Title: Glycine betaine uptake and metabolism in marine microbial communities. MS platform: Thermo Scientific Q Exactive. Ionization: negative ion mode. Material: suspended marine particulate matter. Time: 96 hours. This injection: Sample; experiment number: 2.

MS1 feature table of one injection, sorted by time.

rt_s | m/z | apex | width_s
227 | 112.9845 | 8.3e4 | 5
229 | 61.0167 | 5.3e5 | 10
229 | 130.0400 | 4.4e5 | 16
229 | 105.0447 | 3.8e5 | 18
229 | 150.0665 | 3.5e5 | 6
230 | 228.0456 | 2.1e5 | 41
231 | 60.8696 | 6.9e5 | 11
231 | 61.0268 | 3.1e5 | 20
231 | 112.9982 | 1.5e5 | 19
231 | 92.0494 | 1.3e5 | 7
232 | 60.9737 | 1.7e5 | 8
233 | 186.0064 | 4.7e5 | 21
233 | 60.9802 | 4.1e5 | 8
233 | 210.0591 | 2.2e5 | 20
233 | 164.0346 | 2.1e5 | 100
233 | 128.0343 | 8.7e4 | 6
234 | 68.0130 | 6.2e5 | 3
234 | 121.0509 | 5.7e5 | 5
234 | 82.0286 | 5.5e5 | 10
234 | 81.0446 | 4.4e5 | 24
234 | 99.0189 | 4.0e5 | 5
234 | 138.0663 | 3.6e5 | 8
234 | 65.9972 | 3.0e5 | 8
234 | 213.5133 | 1.2e5 | 13
235 | 61.9985 | 2.0e5 | 13
235 | 105.9348 | 1.3e5 | 7
236 | 60.9786 | 2.8e5 | 39
237 | 93.0446 | 1.9e5 | 26
238 | 82.0398 | 7.3e5 | 7
238 | 213.0119 | 4.7e5 | 34
238 | 61.0268 | 2.3e5 | 7
238 | 325.1847 | 1.3e5 | 24
238 | 239.1399 | 1.2e5 | 22
239 | 61.0029 | 5.9e5 | 10
239 | 99.9247 | 1.8e5 | 46
240 | 61.0101 | 1.8e5 | 16
240 | 87.0076 | 1.5e5 | 34
240 | 166.9567 | 1.1e5 | 11
241 | 136.0507 | 5.9e5 | 7
241 | 123.0553 | 5.1e5 | 7
241 | 177.0775 | 4.1e5 | 7
241 | 137.0347 | 3.4e5 | 31
242 | 60.8696 | 5.6e5 | 15
243 | 225.1605 | 9.9e4 | 7
244 | 72.0079 | 1.9e5 | 19
245 | 61.0171 | 5.5e5 | 9
245 | 61.0268 | 2.7e5 | 6
245 | 188.9389 | 1.9e5 | 24
245 | 103.0390 | 1.2e5 | 15
246 | 214.0804 | 2.0e5 | 65
246 | 61.0368 | 1.9e5 | 9
247 | 96.0555 | 2.5e5 | 9
248 | 228.9318 | 2.7e5 | 24
250 | 121.0509 | 8.4e5 | 14
250 | 120.0557 | 8.3e5 | 8
250 | 105.0447 | 7.6e5 | 8
250 | 163.0618 | 7.1e5 | 6
250 | 133.0510 | 6.6e5 | 7
250 | 148.0508 | 6.5e5 | 7
250 | 131.0353 | 6.0e5 | 9
250 | 130.0401 | 5.5e5 | 8
250 | 147.0667 | 5.5e5 | 9
250 | 134.0351 | 5.2e5 | 15
250 | 171.0668 | 5.2e5 | 7
250 | 68.0130 | 4.9e5 | 7
250 | 82.0287 | 4.8e5 | 8
250 | 159.0667 | 4.6e5 | 12
250 | 136.0507 | 4.5e5 | 9
250 | 118.0400 | 4.2e5 | 11
250 | 110.0349 | 4.1e5 | 8
250 | 162.0665 | 3.2e5 | 17
250 | 95.0239 | 3.0e5 | 36
250 | 146.0715 | 2.5e5 | 8
250 | 198.0780 | 2.2e5 | 11
250 | 80.0106 | 1.7e5 | 31
251 | 60.9735 | 2.0e5 | 10
251 | 145.0861 | 1.4e5 | 17
251 | 154.0865 | 1.3e5 | 11
253 | 227.2015 | 1.4e5 | 30
254 | 213.0730 | 1.6e5 | 8
254 | 80.9156 | 1.1e5 | 18
255 | 188.9048 | 1.4e5 | 7
256 | 61.0269 | 2.9e5 | 30
256 | 239.1400 | 1.3e5 | 17
256 | 281.2490 | 1.0e5 | 6
257 | 228.0417 | 2.3e5 | 24
258 | 325.1847 | 8.5e4 | 7
259 | 60.8695 | 7.8e5 | 10
259 | 74.9926 | 1.7e5 | 20
259 | 316.7392 | 1.4e5 | 10
260 | 61.0050 | 3.2e5 | 11
261 | 211.8822 | 1.3e5 | 11
263 | 72.0079 | 1.5e5 | 9
263 | 122.9664 | 1.4e5 | 20
263 | 227.2014 | 1.3e5 | 16
265 | 130.0401 | 8.1e5 | 5
265 | 131.0354 | 8.0e5 | 5
265 | 121.0509 | 7.7e5 | 6
265 | 133.0510 | 7.0e5 | 5
265 | 157.0512 | 6.7e5 | 5
265 | 171.0669 | 6.6e5 | 5
265 | 92.0243 | 6.5e5 | 8
265 | 105.0447 | 6.3e5 | 6
265 | 159.0668 | 5.4e5 | 5
265 | 136.0507 | 5.2e5 | 6
265 | 134.0351 | 5.0e5 | 6
265 | 163.0618 | 4.6e5 | 5
265 | 148.0507 | 4.6e5 | 6
265 | 186.0780 | 4.0e5 | 12
265 | 198.0782 | 3.3e5 | 5
265 | 124.0507 | 3.1e5 | 6
265 | 110.0348 | 2.8e5 | 12
265 | 175.0618 | 2.6e5 | 9
265 | 177.0775 | 2.5e5 | 9
265 | 189.0776 | 2.4e5 | 5
265 | 95.0239 | 2.2e5 | 6
265 | 211.9465 | 2.0e5 | 8
265 | 96.0556 | 1.8e5 | 19
265 | 138.0663 | 1.8e5 | 6
265 | 137.9397 | 1.0e5 | 7
267 | 147.0668 | 3.6e5 | 6
267 | 68.0130 | 3.6e5 | 12
267 | 150.0664 | 3.5e5 | 6
267 | 108.0556 | 1.6e5 | 6
267 | 154.0865 | 1.5e5 | 30
267 | 94.0286 | 1.0e5 | 10
267 | 87.0076 | 9.5e4 | 8
268 | 560.8766 | 1.1e5 | 9
268 | 60.9567 | 3.1e5 | 40
268 | 95.9790 | 8.7e4 | 9
269 | 61.9912 | 2.1e5 | 15
270 | 114.9351 | 5.3e5 | 17
270 | 141.0006 | 1.1e5 | 8
271 | 63.9913 | 1.8e5 | 12
272 | 82.0398 | 8.2e5 | 4
272 | 65.0134 | 7.0e5 | 4
272 | 99.0188 | 3.0e5 | 12
273 | 90.9702 | 1.3e5 | 10
274 | 60.8696 | 7.3e5 | 10
275 | 61.0015 | 7.8e5 | 3
275 | 60.9732 | 1.7e5 | 8
275 | 92.0494 | 1.5e5 | 36
275 | 60.9743 | 1.4e5 | 10
276 | 60.9800 | 2.9e5 | 24
277 | 115.0390 | 2.6e5 | 32
277 | 95.9790 | 1.2e5 | 16
278 | 60.8696 | 6.7e5 | 5
278 | 194.0755 | 1.2e5 | 22
278 | 102.0549 | 1.2e5 | 14
278 | 112.9845 | 1.0e5 | 6
280 | 96.9763 | 1.1e5 | 10
281 | 61.0040 | 2.8e5 | 6
281 | 213.0120 | 1.2e5 | 11
282 | 61.0269 | 3.1e5 | 17
283 | 92.0242 | 7.8e5 | 4
283 | 148.0507 | 7.4e5 | 6
283 | 65.0134 | 6.8e5 | 10
283 | 120.0557 | 6.3e5 | 5
283 | 123.0554 | 5.6e5 | 4
283 | 147.0668 | 4.9e5 | 7
283 | 186.0781 | 4.8e5 | 8
283 | 134.0351 | 4.4e5 | 6
284 | 122.9665 | 1.7e5 | 16
285 | 228.9317 | 2.1e5 | 26
285 | 100.0393 | 1.6e5 | 45
287 | 188.9389 | 1.9e5 | 34
288 | 60.9665 | 8.0e5 | 6
288 | 336.3278 | 1.1e5 | 8
289 | 239.1402 | 1.4e5 | 14
290 | 74.9926 | 1.4e5 | 19
292 | 60.8696 | 7.3e5 | 14
292 | 74.9895 | 2.1e5 | 19
294 | 61.9978 | 2.7e5 | 5
296 | 61.0041 | 2.4e5 | 5
296 | 137.9396 | 1.1e5 | 12
297 | 60.9568 | 3.1e5 | 40
297 | 107.0371 | 1.5e5 | 8
297 | 72.0079 | 1.4e5 | 23
299 | 114.9352 | 6.6e5 | 71
299 | 65.9972 | 3.7e5 | 12
299 | 162.9593 | 2.2e5 | 30
299 | 108.0556 | 1.8e5 | 9
299 | 60.9746 | 1.7e5 | 14
299 | 111.0189 | 1.5e5 | 8
299 | 93.0082 | 1.1e5 | 7
300 | 145.0511 | 8.4e5 | 5
300 | 130.0401 | 8.3e5 | 5
300 | 92.0242 | 7.9e5 | 5
300 | 163.0618 | 7.4e5 | 5
300 | 157.0512 | 7.3e5 | 4
300 | 131.0353 | 6.7e5 | 5
300 | 133.0510 | 6.1e5 | 6
300 | 82.0286 | 6.0e5 | 13
300 | 118.0400 | 6.0e5 | 5
300 | 105.0447 | 5.8e5 | 7
300 | 147.0668 | 5.5e5 | 4
300 | 159.0668 | 5.4e5 | 6
300 | 171.0669 | 5.4e5 | 8
300 | 186.0780 | 4.9e5 | 5
300 | 148.0507 | 4.7e5 | 5
300 | 134.0350 | 4.6e5 | 6
300 | 150.0665 | 4.5e5 | 4
300 | 123.0554 | 4.3e5 | 7
300 | 136.0507 | 4.0e5 | 13
300 | 144.0558 | 3.9e5 | 6
300 | 122.0349 | 3.7e5 | 6
300 | 175.0619 | 3.5e5 | 8
300 | 189.0776 | 3.4e5 | 5
300 | 177.0775 | 3.3e5 | 6
300 | 172.0622 | 3.2e5 | 7
300 | 146.0715 | 3.2e5 | 6
300 | 162.0666 | 3.0e5 | 6
300 | 135.0666 | 2.8e5 | 9
300 | 162.0778 | 2.7e5 | 7
300 | 138.0663 | 2.6e5 | 8
300 | 124.0506 | 2.6e5 | 13
300 | 95.0239 | 2.6e5 | 8
300 | 173.0826 | 2.5e5 | 7
300 | 225.0894 | 2.5e5 | 5
300 | 61.0269 | 2.5e5 | 14
300 | 187.0620 | 2.2e5 | 6
300 | 114.0186 | 2.2e5 | 11
300 | 216.0889 | 1.9e5 | 9
300 | 121.0397 | 1.8e5 | 10
300 | 174.0779 | 1.6e5 | 7
300 | 123.9010 | 1.5e5 | 38
300 | 161.0825 | 1.4e5 | 7
300 | 61.0016 | 7.1e5 | 11
300 | 111.0553 | 5.9e5 | 8
300 | 68.0130 | 5.7e5 | 15
300 | 99.0188 | 4.0e5 | 12
300 | 149.0461 | 2.5e5 | 8
300 | 63.9995 | 1.7e5 | 12
300 | 96.0080 | 1.6e5 | 34
301 | 135.0965 | 1.4e5 | 10
301 | 92.0495 | 1.2e5 | 11
303 | 137.9396 | 9.3e4 | 6
304 | 61.9983 | 2.4e5 | 8
304 | 141.0006 | 1.3e5 | 8
304 | 180.9574 | 1.1e5 | 8
305 | 60.8696 | 8.1e5 | 17
305 | 71.0127 | 6.5e5 | 35
305 | 180.0934 | 3.8e5 | 28
305 | 61.0269 | 3.3e5 | 26
306 | 61.0038 | 3.4e5 | 9
306 | 61.0049 | 2.9e5 | 25
306 | 178.0805 | 1.9e5 | 34
306 | 112.9981 | 9.7e4 | 4
307 | 227.2015 | 1.4e5 | 11
309 | 117.0187 | 8.4e4 | 10
310 | 100.0393 | 1.3e5 | 33
310 | 239.1398 | 1.2e5 | 9
311 | 82.0286 | 8.3e5 | 6
311 | 136.0506 | 7.0e5 | 11
311 | 111.0553 | 6.8e5 | 6
311 | 150.0665 | 6.2e5 | 5
311 | 81.0446 | 5.9e5 | 7
311 | 123.0554 | 5.3e5 | 4
311 | 124.0506 | 4.3e5 | 13
311 | 65.9972 | 4.2e5 | 6
311 | 107.0240 | 3.4e5 | 11
311 | 154.0866 | 1.3e5 | 21
312 | 311.1691 | 1.8e5 | 89
312 | 240.9375 | 1.6e5 | 8
312 | 74.9926 | 1.3e5 | 18
313 | 228.0395 | 1.6e5 | 16
315 | 163.0618 | 8.2e5 | 8
315 | 171.0670 | 8.1e5 | 7
315 | 133.0510 | 7.2e5 | 9
315 | 134.0351 | 5.9e5 | 9
315 | 147.0668 | 5.6e5 | 12
315 | 123.0554 | 5.4e5 | 7
315 | 175.0620 | 4.2e5 | 9
315 | 180.0896 | 2.3e5 | 27
317 | 136.0402 | 7.7e5 | 4
317 | 138.0663 | 3.7e5 | 5
317 | 123.9010 | 1.4e5 | 17
317 | 90.9703 | 1.0e5 | 12
318 | 261.0965 | 3.4e5 | 30
318 | 112.9981 | 1.4e5 | 11
318 | 63.9995 | 1.4e5 | 8
319 | 95.9791 | 2.3e5 | 34
320 | 60.8696 | 6.2e5 | 8
321 | 96.9754 | 5.2e5 | 28
321 | 60.9568 | 3.2e5 | 39
321 | 194.9055 | 3.0e5 | 34
323 | 132.0557 | 8.3e5 | 5
323 | 134.0463 | 6.4e5 | 32
324 | 105.0447 | 3.8e5 | 6
324 | 157.0112 | 1.1e5 | 10
326 | 60.9474 | 4.0e5 | 150
327 | 60.8696 | 8.4e5 | 5
327 | 212.9507 | 3.5e5 | 29
329 | 79.9562 | 5.4e5 | 31
329 | 120.0557 | 4.3e5 | 6
329 | 171.0669 | 3.5e5 | 8
329 | 115.0390 | 1.4e5 | 32
330 | 232.0293 | 3.1e5 | 18
330 | 97.9789 | 1.0e5 | 8
331 | 137.9396 | 1.2e5 | 6
331 | 235.9666 | 9.7e4 | 11
331 | 137.0437 | 3.0e5 | 20
335 | 61.0359 | 3.7e5 | 70
336 | 60.8696 | 8.1e5 | 11
336 | 63.9995 | 1.5e5 | 10
336 | 199.0366 | 1.4e5 | 7
337 | 61.0270 | 3.0e5 | 22
337 | 61.0032 | 2.8e5 | 5
337 | 311.1693 | 1.3e5 | 9
338 | 65.0133 | 5.5e5 | 7
338 | 228.0370 | 2.3e5 | 18
338 | 95.0240 | 1.9e5 | 8
339 | 185.9696 | 1.7e5 | 30
340 | 97.0396 | 1.2e5 | 6
340 | 74.0235 | 1.1e5 | 5
341 | 120.0556 | 5.9e5 | 6
341 | 105.0447 | 3.5e5 | 20
341 | 171.0668 | 3.3e5 | 10
341 | 150.0665 | 3.0e5 | 9
341 | 118.0400 | 2.9e5 | 30
341 | 175.0619 | 2.7e5 | 16
341 | 110.0348 | 2.0e5 | 7
341 | 134.9723 | 9.5e4 | 14
342 | 154.0866 | 1.2e5 | 6
344 | 80.0105 | 1.8e5 | 80
344 | 140.9854 | 1.6e5 | 24
345 | 87.0188 | 1.1e5 | 12
345 | 87.0077 | 9.5e4 | 8
346 | 339.9045 | 4.7e5 | 21
347 | 148.0507 | 2.9e5 | 11
347 | 159.0668 | 2.7e5 | 7
347 | 172.0067 | 1.6e5 | 28
348 | 65.0133 | 8.3e5 | 5
348 | 82.0399 | 8.1e5 | 7
348 | 60.8696 | 8.0e5 | 12
348 | 145.0511 | 6.8e5 | 4
348 | 82.0286 | 6.0e5 | 6
348 | 147.0667 | 3.0e5 | 7
348 | 114.0186 | 2.6e5 | 54
348 | 110.0348 | 2.4e5 | 16
349 | 227.2015 | 1.5e5 | 44
350 | 60.9736 | 1.9e5 | 8
351 | 68.0130 | 4.3e5 | 5
351 | 97.0396 | 1.5e5 | 19
351 | 154.0865 | 1.4e5 | 5
352 | 122.9664 | 1.2e5 | 7
353 | 63.9995 | 1.7e5 | 10
354 | 61.9983 | 2.0e5 | 19
356 | 61.0059 | 3.0e5 | 7
356 | 325.1845 | 1.2e5 | 7
357 | 61.0270 | 3.2e5 | 17
357 | 336.3276 | 1.2e5 | 6
358 | 165.0186 | 3.1e5 | 130
358 | 228.0300 | 2.3e5 | 102
359 | 92.0242 | 6.5e5 | 4
359 | 114.9351 | 5.9e5 | 22
359 | 65.9972 | 3.2e5 | 6
359 | 111.0189 | 2.9e5 | 15
359 | 243.0624 | 9.0e4 | 9
360 | 210.0591 | 2.0e5 | 40
360 | 214.0801 | 1.9e5 | 25
360 | 560.8760 | 1.2e5 | 27
361 | 228.0347 | 1.9e5 | 14
362 | 60.9670 | 5.0e5 | 13
362 | 137.9397 | 1.2e5 | 14
364 | 93.0334 | 4.9e5 | 119
365 | 157.0512 | 2.7e5 | 10
365 | 311.1692 | 1.5e5 | 49
365 | 88.0028 | 7.9e4 | 6
367 | 60.8695 | 7.7e5 | 12
369 | 114.9352 | 5.5e5 | 5
369 | 100.0029 | 8.1e4 | 9
370 | 145.0510 | 8.2e5 | 4
370 | 148.0507 | 5.0e5 | 5
370 | 82.0286 | 4.6e5 | 16
370 | 134.0350 | 4.2e5 | 4
370 | 136.0507 | 4.0e5 | 9
370 | 105.0447 | 3.8e5 | 11
370 | 130.0401 | 3.7e5 | 20
370 | 150.0664 | 3.2e5 | 6
370 | 124.0506 | 3.0e5 | 8
370 | 138.0662 | 2.9e5 | 7
370 | 186.0780 | 2.8e5 | 14
370 | 95.0240 | 2.7e5 | 4
370 | 96.0556 | 2.6e5 | 8
370 | 147.0667 | 2.5e5 | 24
370 | 112.9981 | 1.4e5 | 14
371 | 121.0509 | 4.3e5 | 5
371 | 171.0668 | 3.6e5 | 19
371 | 131.0353 | 3.4e5 | 8
371 | 133.0510 | 3.2e5 | 10
372 | 92.0494 | 1.8e5 | 26
372 | 72.0079 | 1.7e5 | 15
372 | 154.0866 | 1.3e5 | 22
372 | 137.0347 | 1.0e5 | 6
374 | 293.1762 | 3.0e5 | 142
375 | 193.0502 | 2.1e5 | 119
376 | 61.0269 | 2.9e5 | 20
376 | 216.0252 | 1.1e5 | 19
377 | 76.9688 | 2.6e5 | 168
